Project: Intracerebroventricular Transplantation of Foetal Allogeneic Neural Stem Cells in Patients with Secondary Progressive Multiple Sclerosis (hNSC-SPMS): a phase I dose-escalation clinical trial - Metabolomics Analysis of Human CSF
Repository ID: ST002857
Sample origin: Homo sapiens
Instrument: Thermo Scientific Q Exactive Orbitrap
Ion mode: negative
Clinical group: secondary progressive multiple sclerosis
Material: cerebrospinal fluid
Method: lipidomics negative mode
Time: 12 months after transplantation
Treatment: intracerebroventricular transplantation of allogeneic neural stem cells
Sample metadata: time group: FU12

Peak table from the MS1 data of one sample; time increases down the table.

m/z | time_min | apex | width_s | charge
655.4221 | 2.70 | 8.2e4 | 9 | -
391.0198 | 2.70 | 5.1e4 | 5 | -
157.0860 | 2.70 | 4.9e4 | 6 | -
305.9640 | 2.72 | 1.2e5 | 6 | -
432.1236 | 2.74 | 1.1e5 | 4 | -
655.1236 | 2.74 | 1.1e5 | 8 | -
243.0600 | 2.74 | 1.1e5 | 9 | -
154.0863 | 2.74 | 1.1e5 | 14 | -
603.0586 | 2.74 | 7.5e4 | 6 | -
388.0619 | 2.74 | 7.2e4 | 4 | -
137.0263 | 2.74 | 6.0e4 | 8 | -
323.2208 | 2.75 | 1.1e5 | 7 | -
407.2654 | 2.75 | 9.2e4 | 28 | -
433.0285 | 2.75 | 8.3e4 | 12 | -
415.0928 | 2.75 | 7.4e4 | 6 | -
209.1287 | 2.75 | 4.9e4 | 9 | -
371.1209 | 2.76 | 8.8e4 | 6 | -
494.0871 | 2.76 | 7.5e4 | 5 | -
418.9599 | 2.76 | 7.2e4 | 7 | -
185.1175 | 2.76 | 5.0e4 | 9 | -
242.0383 | 2.77 | 1.1e5 | 7 | -
733.0662 | 2.77 | 1.0e5 | 8 | -
313.6578 | 2.77 | 9.6e4 | 16 | -
183.1131 | 2.77 | 6.2e4 | 14 | -
491.9988 | 2.79 | 9.2e4 | 4 | -
390.3130 | 2.79 | 8.8e4 | 17 | -
375.2749 | 2.79 | 7.4e4 | 4 | -
579.1805 | 2.80 | 1.1e5 | 11 | -
363.2522 | 2.80 | 9.9e4 | 5 | -
525.1117 | 2.80 | 9.3e4 | 20 | -
372.0471 | 2.80 | 8.1e4 | 4 | -
143.0450 | 2.80 | 5.8e4 | 4 | -
511.0077 | 2.81 | 1.0e5 | 12 | -
167.0816 | 2.81 | 7.3e4 | 5 | -
647.1319 | 2.82 | 8.9e4 | 5 | -
749.1465 | 2.83 | 1.1e5 | 3 | -
1078.2535 | 2.83 | 1.0e5 | 3 | -
179.0557 | 2.84 | 1.2e5 | 4 | -
338.9865 | 2.84 | 1.1e5 | 3 | -
433.1209 | 2.84 | 8.3e4 | 4 | -
567.0887 | 2.85 | 1.2e5 | 14 | -
1000.2555 | 2.85 | 7.0e4 | 3 | -
202.9868 | 2.85 | 5.5e4 | 3 | -
168.0401 | 2.85 | 5.1e4 | 15 | -
185.1539 | 2.89 | 8.9e4 | 11 | -
319.0342 | 2.89 | 8.2e4 | 11 | -
417.0725 | 2.90 | 1.0e5 | 18 | -
226.9868 | 2.90 | 9.7e4 | 6 | -
208.9757 | 2.90 | 8.7e4 | 5 | -
301.0484 | 2.90 | 6.6e4 | 5 | -
264.9835 | 2.90 | 5.0e4 | 8 | -
179.9058 | 2.91 | 1.2e5 | 6 | -
167.0436 | 2.91 | 1.1e5 | 7 | -
166.0464 | 2.91 | 7.2e4 | 8 | -
222.1245 | 2.91 | 5.8e4 | 7 | -
210.0661 | 2.91 | 5.2e4 | 11 | -
318.0370 | 2.92 | 9.3e4 | 19 | -
226.0290 | 2.92 | 6.5e4 | 13 | -
283.1667 | 2.94 | 1.0e5 | 40 | -
146.9650 | 2.94 | 9.5e4 | 77 | -
223.3769 | 2.94 | 9.3e4 | 6 | -
223.1450 | 2.94 | 7.5e4 | 48 | -
311.1692 | 2.94 | 5.0e4 | 3 | -
383.3163 | 2.94 | 4.8e4 | 4 | -
222.6826 | 2.95 | 6.2e4 | 4 | -
148.0759 | 2.95 | 5.5e4 | 41 | -
687.1144 | 2.96 | 7.3e4 | 3 | -
407.2653 | 2.96 | 7.2e4 | 8 | -
656.0686 | 2.96 | 5.2e4 | 8 | -
661.0253 | 2.96 | 4.2e4 | 2 | -
351.2516 | 2.97 | 9.7e4 | 6 | -
686.1168 | 2.97 | 9.2e4 | 13 | -
613.0765 | 2.97 | 6.6e4 | 3 | -
201.9375 | 2.97 | 4.3e4 | 5 | -
159.9748 | 2.97 | 3.7e4 | 31 | -
339.3269 | 2.98 | 5.0e4 | 6 | -
643.1066 | 2.98 | 4.7e4 | 8 | -
221.1294 | 2.98 | 3.6e4 | 27 | -
141.0658 | 2.98 | 2.9e4 | 7 | -
163.0607 | 3.00 | 4.2e4 | 8 | -
297.2798 | 3.00 | 4.0e4 | 4 | -
286.1666 | 3.00 | 3.3e4 | 51 | -
655.0668 | 3.01 | 1.1e5 | 11 | -
571.1122 | 3.01 | 9.9e4 | 10 | 1
309.2800 | 3.01 | 7.7e4 | 4 | -
182.0815 | 3.01 | 4.0e4 | 5 | -
886.1126 | 3.01 | 2.9e4 | 15 | -
725.1260 | 3.02 | 6.0e4 | 7 | 1
453.0380 | 3.02 | 5.7e4 | 6 | -
538.1325 | 3.02 | 5.6e4 | 4 | -
710.1658 | 3.02 | 5.1e4 | 7 | -
520.8319 | 3.02 | 4.8e4 | 4 | -
699.1499 | 3.02 | 4.7e4 | 6 | -
701.1658 | 3.02 | 4.5e4 | 7 | -
563.1305 | 3.02 | 3.8e4 | 7 | -
176.0823 | 3.02 | 3.0e4 | 34 | -
227.0285 | 3.02 | 2.4e4 | 8 | -
539.0931 | 3.03 | 1.1e5 | 5 | 1
437.0254 | 3.03 | 1.1e5 | 6 | 1
771.1162 | 3.03 | 1.0e5 | 11 | 1
274.9720 | 3.03 | 8.6e4 | 5 | -
1149.2758 | 3.03 | 8.2e4 | 3 | 1
415.0928 | 3.03 | 8.0e4 | 6 | -
567.0888 | 3.03 | 8.0e4 | 5 | 1
1147.2774 | 3.03 | 7.3e4 | 4 | 1
232.9244 | 3.03 | 7.3e4 | 7 | -
519.8322 | 3.03 | 6.0e4 | 5 | -
389.0580 | 3.03 | 6.0e4 | 4 | -
505.1066 | 3.03 | 5.8e4 | 4 | -
703.1438 | 3.03 | 5.1e4 | 5 | -
806.1045 | 3.03 | 5.1e4 | 10 | 1
306.9613 | 3.03 | 4.4e4 | 7 | -
700.1483 | 3.03 | 4.2e4 | 4 | -
414.9977 | 3.03 | 3.4e4 | 6 | -
340.9822 | 3.03 | 2.1e4 | 4 | -
403.0926 | 3.04 | 1.0e5 | 9 | 1
397.3324 | 3.04 | 9.3e4 | 9 | -
305.9640 | 3.04 | 7.1e4 | 8 | -
165.2616 | 3.04 | 5.8e4 | 8 | -
884.1135 | 3.04 | 5.6e4 | 9 | -
211.0636 | 3.04 | 4.7e4 | 4 | -
317.0189 | 3.04 | 4.2e4 | 5 | -
682.1493 | 3.04 | 3.7e4 | 4 | -
149.1986 | 3.04 | 3.0e4 | 5 | -
433.0672 | 3.04 | 2.9e4 | 5 | -
239.4461 | 3.04 | 2.9e4 | 5 | -
389.0946 | 3.05 | 7.7e4 | 4 | -
479.0726 | 3.05 | 6.0e4 | 6 | -
168.0364 | 3.05 | 4.5e4 | 7 | -
1207.2502 | 3.05 | 3.4e4 | 6 | -
179.0819 | 3.05 | 2.8e4 | 21 | -
224.1402 | 3.05 | 2.8e4 | 5 | -
717.1047 | 3.06 | 1.1e5 | 5 | 1
831.0837 | 3.06 | 8.5e4 | 4 | -
1344.2097 | 3.06 | 7.1e4 | 1 | 1
584.0477 | 3.06 | 5.5e4 | 6 | -
756.1340 | 3.06 | 5.4e4 | 5 | -
1208.2472 | 3.06 | 4.6e4 | 4 | 1
565.0174 | 3.06 | 3.8e4 | 9 | -
657.0676 | 3.06 | 3.6e4 | 10 | -
508.0492 | 3.06 | 3.1e4 | 11 | -
236.1404 | 3.06 | 2.7e4 | 40 | -
270.2524 | 3.06 | 2.3e4 | 7 | -
832.0841 | 3.07 | 8.1e4 | 4 | 1
297.2800 | 3.07 | 5.6e4 | 4 | -
411.3485 | 3.07 | 5.0e4 | 10 | -
1343.2078 | 3.07 | 4.7e4 | 2 | -
681.1503 | 3.07 | 4.0e4 | 5 | -
139.0867 | 3.07 | 2.7e4 | 42 | -
167.0899 | 3.08 | 2.4e4 | 28 | -
358.0140 | 3.09 | 5.5e4 | 11 | -
359.0118 | 3.09 | 3.6e4 | 9 | -
688.1147 | 3.09 | 2.8e4 | 8 | -
449.0987 | 3.09 | 2.2e4 | 18 | -
646.1322 | 3.09 | 1.8e4 | 11 | -
864.5764 | 3.09 | 1.7e4 | 4 | -
210.1245 | 3.09 | 1.7e4 | 43 | -
840.5771 | 3.10 | 6.1e4 | 3 | 1
449.0613 | 3.10 | 4.7e4 | 4 | -
816.5773 | 3.11 | 1.1e5 | 5 | 1
164.0822 | 3.11 | 3.8e4 | 49 | -
204.1140 | 3.11 | 2.0e4 | 18 | -
224.1405 | 3.11 | 1.9e4 | 72 | -
715.1268 | 3.12 | 6.2e4 | 4 | 1
729.0879 | 3.12 | 2.3e4 | 3 | -
729.1428 | 3.13 | 9.3e4 | 5 | 1
750.1455 | 3.13 | 5.3e4 | 4 | 1
685.1497 | 3.13 | 2.9e4 | 4 | -
686.1508 | 3.13 | 2.4e4 | 3 | -
687.1499 | 3.13 | 1.9e4 | 3 | -
721.1271 | 3.13 | 1.1e5 | 3 | 1
507.0484 | 3.13 | 9.5e4 | 8 | -
749.1467 | 3.13 | 6.0e4 | 5 | -
387.0616 | 3.13 | 3.4e4 | 8 | -
327.0946 | 3.13 | 2.7e4 | 3 | -
833.1908 | 3.13 | 2.7e4 | 5 | 1
262.1563 | 3.13 | 1.8e4 | 18 | -
525.1329 | 3.13 | 1.7e4 | 4 | -
177.1027 | 3.13 | 1.6e4 | 37 | -
526.2533 | 3.13 | 1.6e4 | 4 | -
223.1197 | 3.13 | 1.5e4 | 3 | -
625.1494 | 3.14 | 6.9e4 | 4 | 1
727.1093 | 3.14 | 2.4e4 | 11 | -
953.1242 | 3.14 | 2.1e4 | 7 | -
842.5910 | 3.14 | 2.1e4 | 5 | -
390.3131 | 3.15 | 7.2e4 | 16 | -
669.1743 | 3.15 | 4.0e4 | 4 | -
885.1148 | 3.15 | 3.4e4 | 16 | -
688.1461 | 3.15 | 3.0e4 | 4 | -
661.1262 | 3.15 | 2.9e4 | 3 | -
871.1650 | 3.15 | 2.1e4 | 4 | -
715.0543 | 3.15 | 1.6e4 | 9 | -
279.2335 | 3.15 | 1.5e4 | 4 | -
459.3276 | 3.15 | 1.3e4 | 4 | -
657.1601 | 3.15 | 2.6e4 | 10 | -
915.6003 | 3.15 | 2.5e4 | 4 | 1
954.1246 | 3.15 | 2.3e4 | 11 | 1
168.0364 | 3.15 | 1.6e4 | 3 | -
337.3118 | 3.16 | 7.7e4 | 5 | 1
224.1289 | 3.16 | 2.0e4 | 46 | -
824.1473 | 3.17 | 1.0e5 | 7 | 1
982.1020 | 3.17 | 1.6e4 | 3 | -
164.0709 | 3.17 | 1.6e4 | 46 | -
761.1503 | 3.17 | 4.3e4 | 3 | 1
921.1347 | 3.17 | 2.7e4 | 5 | -
923.1329 | 3.17 | 2.7e4 | 7 | -
922.1335 | 3.17 | 2.6e4 | 6 | -
876.1464 | 3.17 | 1.8e4 | 10 | -
875.1452 | 3.18 | 2.0e4 | 9 | -
425.3641 | 3.19 | 8.0e4 | 8 | 1
653.1441 | 3.19 | 2.0e4 | 14 | -
524.1125 | 3.19 | 1.9e4 | 5 | -
640.1288 | 3.20 | 1.9e4 | 2 | -
656.0899 | 3.20 | 1.8e4 | 6 | -
819.5954 | 3.20 | 1.8e4 | 6 | -
213.1242 | 3.20 | 1.3e4 | 67 | -
639.1285 | 3.20 | 2.5e4 | 3 | -
728.1098 | 3.20 | 1.6e4 | 2 | -
156.9802 | 3.20 | 1.4e4 | 42 | -
227.0289 | 3.20 | 1.2e4 | 4 | -
272.1508 | 3.20 | 1.1e4 | 3 | -
152.0820 | 3.20 | 1.1e4 | 5 | -
202.0983 | 3.21 | 1.5e4 | 9 | -
877.1437 | 3.21 | 9.7e3 | 5 | -
669.1422 | 3.22 | 2.4e4 | 3 | -
241.1559 | 3.22 | 1.6e4 | 3 | -
259.1220 | 3.22 | 1.3e4 | 26 | -
241.1195 | 3.22 | 1.3e4 | 86 | -
265.1561 | 3.22 | 1.3e4 | 35 | -
653.0879 | 3.22 | 1.1e5 | 15 | -
325.3116 | 3.22 | 3.4e4 | 6 | -
844.6073 | 3.22 | 1.8e4 | 5 | -
733.5514 | 3.22 | 1.7e4 | 3 | -
887.1128 | 3.22 | 1.4e4 | 3 | -
194.0931 | 3.22 | 1.4e4 | 33 | -
857.0944 | 3.23 | 8.4e4 | 9 | 1
827.1744 | 3.23 | 2.8e4 | 7 | 1
125.0709 | 3.23 | 1.2e4 | 50 | -
150.9879 | 3.23 | 1.1e4 | 3 | -
779.1172 | 3.24 | 1.1e5 | 8 | 1
782.1158 | 3.24 | 5.9e4 | 7 | 1
877.2172 | 3.24 | 5.1e4 | 3 | 1
759.5672 | 3.24 | 4.7e4 | 3 | 1
894.2064 | 3.24 | 4.5e4 | 3 | 1
439.3797 | 3.24 | 4.2e4 | 8 | -
655.0909 | 3.24 | 4.2e4 | 12 | -
212.1290 | 3.24 | 3.4e4 | 49 | -
868.1883 | 3.24 | 2.9e4 | 3 | 1
867.1884 | 3.24 | 2.5e4 | 4 | -
208.1088 | 3.24 | 2.0e4 | 39 | -
219.1137 | 3.24 | 1.6e4 | 32 | -
220.1092 | 3.24 | 1.4e4 | 29 | -
161.0712 | 3.24 | 1.4e4 | 33 | -
713.0529 | 3.25 | 2.9e4 | 8 | 1
931.1334 | 3.25 | 2.8e4 | 7 | 1
930.1351 | 3.25 | 2.7e4 | 7 | -
279.2334 | 3.25 | 1.2e4 | 6 | -
978.1888 | 3.25 | 1.1e4 | 3 | -
251.1404 | 3.25 | 1.0e4 | 5 | -
956.1553 | 3.25 | 6.1e4 | 6 | 1
279.1720 | 3.25 | 1.4e4 | 31 | -
166.0978 | 3.25 | 1.4e4 | 47 | -
284.1703 | 3.25 | 1.1e4 | 6 | -
214.1892 | 3.25 | 1.1e4 | 2 | -
929.1336 | 3.26 | 2.7e4 | 8 | -
229.1443 | 3.26 | 1.2e4 | 2 | -
202.1081 | 3.26 | 9.8e3 | 5 | -
157.0610 | 3.27 | 2.6e4 | 77 | -
244.1556 | 3.27 | 1.6e4 | 40 | -
188.0825 | 3.27 | 1.4e4 | 43 | -
344.0392 | 3.27 | 1.4e4 | 21 | -
345.0349 | 3.27 | 1.3e4 | 22 | -
253.1559 | 3.27 | 1.2e4 | 64 | -
175.0870 | 3.27 | 1.1e4 | 25 | -
242.1399 | 3.27 | 1.1e4 | 3 | -
784.1136 | 3.28 | 1.5e4 | 7 | -
272.1508 | 3.28 | 1.3e4 | 61 | -
781.1156 | 3.29 | 9.6e4 | 7 | -
198.1244 | 3.29 | 1.3e4 | 26 | -
199.1085 | 3.29 | 1.3e4 | 63 | -
207.0876 | 3.29 | 1.1e4 | 3 | -
339.3272 | 3.30 | 7.7e4 | 5 | 1
288.1821 | 3.30 | 1.7e4 | 74 | -
227.1401 | 3.30 | 1.4e4 | 70 | -
269.1512 | 3.31 | 5.2e4 | 47 | -
196.1087 | 3.31 | 1.3e4 | 15 | -
290.9642 | 3.31 | 1.1e4 | 3 | -
236.9923 | 3.32 | 1.1e5 | 32 | -
189.0069 | 3.32 | 5.0e4 | 32 | -
343.0376 | 3.32 | 4.4e4 | 24 | -
329.0220 | 3.32 | 3.7e4 | 27 | 1
243.9532 | 3.32 | 2.4e4 | 47 | -
344.9994 | 3.32 | 2.0e4 | 27 | -
453.3954 | 3.32 | 2.0e4 | 11 | -
768.2078 | 3.32 | 1.7e4 | 3 | -
204.0262 | 3.32 | 1.4e4 | 29 | -
300.9905 | 3.32 | 1.4e4 | 19 | -
173.9943 | 3.32 | 1.3e4 | 23 | -
379.0043 | 3.32 | 1.0e4 | 9 | -
147.0554 | 3.32 | 1.0e4 | 5 | -
257.1762 | 3.32 | 9.9e3 | 2 | -
135.0553 | 3.32 | 9.6e3 | 58 | -
761.5837 | 3.33 | 6.9e4 | 3 | 1
159.0141 | 3.33 | 3.7e4 | 31 | -
283.0291 | 3.33 | 3.4e4 | 27 | -
747.5680 | 3.33 | 3.3e4 | 3 | 1
767.2067 | 3.33 | 1.9e4 | 4 | -
563.1302 | 3.33 | 1.7e4 | 6 | -
222.6781 | 3.33 | 1.6e4 | 5 | -
764.5581 | 3.33 | 1.4e4 | 4 | -
225.1858 | 3.33 | 1.0e4 | 5 | -
254.9977 | 3.33 | 2.3e4 | 21 | -
174.9914 | 3.33 | 1.8e4 | 30 | -
284.1621 | 3.33 | 1.7e4 | 39 | -
254.9487 | 3.33 | 1.3e4 | 26 | -
284.1704 | 3.33 | 1.1e4 | 10 | -
173.0713 | 3.33 | 8.1e3 | 3 | -
864.5779 | 3.34 | 4.0e4 | 5 | 1
269.0134 | 3.34 | 3.2e4 | 26 | -
226.1446 | 3.34 | 2.8e4 | 72 | -
143.0815 | 3.34 | 9.9e3 | 5 | -
195.0177 | 3.34 | 9.5e3 | 11 | -
222.9769 | 3.35 | 7.2e4 | 28 | -
353.3432 | 3.35 | 4.3e4 | 7 | -
315.0064 | 3.35 | 3.0e4 | 24 | -
237.0289 | 3.35 | 2.3e4 | 27 | -
790.5643 | 3.35 | 1.7e4 | 3 | -
850.5613 | 3.35 | 1.6e4 | 3 | -
787.5992 | 3.35 | 1.6e4 | 2 | -
158.9776 | 3.35 | 1.1e4 | 21 | -
647.1303 | 3.35 | 1.1e4 | 11 | -
317.0728 | 3.35 | 9.5e3 | 2 | -
533.3528 | 3.35 | 3.8e4 | 33 | 1
843.5515 | 3.35 | 1.7e4 | 5 | -
364.9887 | 3.35 | 1.4e4 | 23 | -
214.1892 | 3.35 | 1.0e4 | 27 | -
727.1091 | 3.35 | 1.0e4 | 5 | -
317.0038 | 3.35 | 9.7e3 | 4 | -
840.5773 | 3.36 | 9.2e4 | 4 | 1
826.5619 | 3.36 | 4.3e4 | 4 | 1
467.4108 | 3.36 | 1.1e4 | 3 | -
802.5622 | 3.37 | 1.1e5 | 4 | 1
240.0642 | 3.37 | 5.1e4 | 30 | -
833.1914 | 3.37 | 3.4e4 | 6 | 1
871.1658 | 3.37 | 3.0e4 | 5 | 1
896.1908 | 3.37 | 2.9e4 | 4 | 1
194.9813 | 3.37 | 2.7e4 | 31 | -
870.1684 | 3.37 | 2.7e4 | 6 | -
869.1670 | 3.37 | 2.5e4 | 6 | -
649.5539 | 3.37 | 2.1e4 | 5 | -
524.1125 | 3.37 | 2.0e4 | 20 | -
866.5921 | 3.37 | 1.9e4 | 6 | -
279.2335 | 3.37 | 9.0e3 | 16 | -
792.5332 | 3.38 | 3.8e4 | 3 | 1
188.0096 | 3.38 | 3.5e4 | 25 | -
815.1808 | 3.38 | 1.8e4 | 5 | 1
208.9607 | 3.38 | 1.7e4 | 23 | -
898.5816 | 3.38 | 1.4e4 | 2 | -
146.0813 | 3.38 | 1.0e4 | 64 | -
819.5518 | 3.38 | 3.3e4 | 5 | 1
144.9983 | 3.38 | 1.3e4 | 25 | -
226.1083 | 3.38 | 1.1e4 | 59 | -
842.5921 | 3.39 | 4.6e4 | 5 | 1
187.0457 | 3.39 | 2.0e4 | 28 | -
237.9925 | 3.39 | 1.9e4 | 30 | -
182.0929 | 3.39 | 1.2e4 | 11 | -
208.0976 | 3.39 | 1.1e4 | 5 | -
194.1182 | 3.39 | 1.0e4 | 20 | -
243.0536 | 3.39 | 9.0e3 | 7 | -
828.5765 | 3.40 | 2.1e4 | 5 | 1
224.9740 | 3.40 | 1.5e4 | 24 | -
159.9782 | 3.40 | 8.0e3 | 3 | -
845.5671 | 3.41 | 9.1e3 | 2 | -
281.1875 | 3.41 | 8.6e3 | 10 | -
367.3587 | 3.41 | 6.7e4 | 5 | 1
304.9795 | 3.41 | 1.2e4 | 18 | -
192.1025 | 3.41 | 1.1e4 | 8 | -
475.3832 | 3.41 | 1.1e4 | 8 | -
179.0707 | 3.41 | 1.0e4 | 17 | -
202.1445 | 3.41 | 9.4e3 | 3 | -
432.1244 | 3.41 | 7.6e3 | 6 | -
248.1407 | 3.42 | 2.3e4 | 38 | -
359.0153 | 3.42 | 1.9e4 | 32 | -
255.1718 | 3.42 | 8.7e3 | 10 | -
172.9935 | 3.43 | 8.7e4 | 25 | -
280.1671 | 3.43 | 1.0e4 | 2 | -
180.0773 | 3.43 | 8.6e3 | 5 | -
126.0549 | 3.43 | 8.5e3 | 3 | -
215.0928 | 3.43 | 7.9e3 | 4 | -
818.5929 | 3.43 | 9.2e4 | 4 | 1
804.5778 | 3.43 | 4.4e4 | 4 | 1
188.9713 | 3.43 | 3.0e4 | 28 | -
238.9899 | 3.43 | 2.5e4 | 29 | -
663.5694 | 3.43 | 1.7e4 | 5 | -
794.5493 | 3.43 | 1.4e4 | 3 | -
236.9714 | 3.43 | 1.0e4 | 13 | -
239.1403 | 3.44 | 2.0e4 | 44 | -
330.9839 | 3.44 | 1.5e4 | 24 | -
854.5921 | 3.44 | 1.2e4 | 4 | -
223.1086 | 3.44 | 1.2e4 | 26 | -
